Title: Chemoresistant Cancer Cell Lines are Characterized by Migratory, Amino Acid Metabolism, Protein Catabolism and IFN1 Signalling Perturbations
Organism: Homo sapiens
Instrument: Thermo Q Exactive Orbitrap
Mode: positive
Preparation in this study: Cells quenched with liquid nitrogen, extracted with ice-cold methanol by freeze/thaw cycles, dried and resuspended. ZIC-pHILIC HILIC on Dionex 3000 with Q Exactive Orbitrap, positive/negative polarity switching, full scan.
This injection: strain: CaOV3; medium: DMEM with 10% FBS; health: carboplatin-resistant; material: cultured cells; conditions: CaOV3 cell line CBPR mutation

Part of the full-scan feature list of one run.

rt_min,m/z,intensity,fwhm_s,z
28.98,104.9590,1.8e6,73,-
29.00,226.9129,3.5e6,36,-
29.00,147.0032,3.4e6,9,-
29.01,106.9570,9.6e5,99,-
29.03,145.0473,1.2e6,18,-
29.06,146.9354,1.8e6,70,-
29.07,144.9534,9.5e5,8,-
29.10,147.0255,1.7e6,50,-
29.10,331.1271,1.3e6,59,-
29.12,144.9591,4.5e6,6,-
29.13,233.9392,1.6e6,14,-
29.13,288.2538,9.0e5,13,-
29.16,145.0304,4.0e6,33,-
29.16,145.0076,3.0e6,7,-
29.16,145.0470,1.2e6,8,-
29.16,144.9166,1.1e6,23,-
29.18,335.8093,1.8e6,14,-
29.18,151.0326,1.2e6,10,-
29.19,147.9775,5.5e6,103,-
29.19,130.9663,8.7e5,13,-
29.21,129.9582,9.1e5,47,-
29.23,144.9342,3.7e6,84,-
29.23,145.0176,1.1e6,16,-
29.24,242.8806,4.0e6,130,-
29.26,291.0956,1.1e6,31,-
29.26,359.8352,1.0e6,17,-
29.27,146.9602,3.5e6,24,-
29.27,145.0099,1.2e6,8,-
29.30,146.9319,1.7e6,57,-
29.33,453.8457,1.0e6,12,-
29.35,235.9377,1.3e6,10,-
29.38,424.7420,1.2e6,60,-
29.42,331.8134,1.6e6,49,-
29.45,288.2534,9.1e5,17,-
29.47,146.9609,2.9e6,11,-
29.47,233.9337,9.4e5,9,-
29.50,147.0029,3.0e6,9,-
29.51,233.9391,1.4e6,21,-
29.53,147.0060,8.8e5,8,-
29.62,351.2505,9.2e5,18,-
29.65,147.0014,4.1e6,7,-
29.67,144.1035,1.1e6,24,-
29.70,147.0028,2.6e6,7,-
29.79,147.0290,1.2e6,50,-
29.80,145.0072,2.2e6,11,-
29.82,144.9600,4.8e6,11,-
29.82,146.9577,2.0e6,11,-
29.85,246.8762,1.6e6,21,-
29.88,233.9240,1.6e6,21,-
29.89,233.9393,1.3e6,30,-
29.92,133.9596,8.6e5,7,-
29.97,146.9640,1.2e6,5,-
30.08,233.9550,1.0e6,10,-
30.14,147.0012,3.3e6,11,-
30.15,422.7442,1.3e6,56,-
30.17,145.0080,1.2e6,5,-
30.21,145.0286,2.2e6,47,-
30.23,144.9666,2.7e6,11,-
30.23,146.9644,1.1e6,10,-
30.24,146.9355,8.7e5,22,-
30.26,145.0037,4.3e6,6,-
30.26,233.9240,1.5e6,6,-
30.27,147.0027,1.9e6,6,-
30.36,146.9737,1.1e6,11,-
30.39,145.0012,4.5e6,13,-
30.39,391.2842,9.5e5,13,-
30.42,144.9605,4.0e6,11,-
30.42,146.9584,1.8e6,12,-
30.42,145.0256,1.7e6,8,-
30.44,145.0049,4.3e6,11,-
30.46,144.9346,1.9e6,23,-
30.52,144.9666,2.5e6,6,-
30.58,144.9580,1.9e6,12,-
30.64,146.9995,1.8e6,21,-
30.65,144.9619,4.3e6,6,-
30.65,235.9378,1.0e6,7,-
30.67,145.0073,2.1e6,5,-
30.74,144.9664,2.1e6,9,-
30.79,145.0315,1.2e6,7,-
30.84,421.0552,9.0e5,27,-
30.85,144.9588,3.6e6,11,-
30.85,146.9998,2.6e6,12,-
30.85,146.9572,1.7e6,8,-
31.08,144.9568,1.1e6,12,-
31.17,146.9601,1.6e6,36,-
31.21,508.7066,9.0e5,77,-
31.23,146.9996,1.7e6,8,-
31.29,145.0076,1.6e6,5,-
31.31,145.0011,3.9e6,11,-
31.34,233.9240,1.1e6,10,-
31.35,144.9335,1.1e6,21,-
31.38,147.0035,1.5e6,8,-
31.40,144.9622,3.7e6,28,-
31.40,145.0045,3.4e6,5,-
31.55,145.0077,8.6e5,8,-
31.58,144.9584,1.8e6,12,-
31.73,147.0006,1.7e6,19,-
31.76,147.0030,1.6e6,10,-
31.79,144.9631,4.2e6,10,-
31.87,233.9393,8.6e5,23,-
31.91,145.0071,1.1e6,4,-
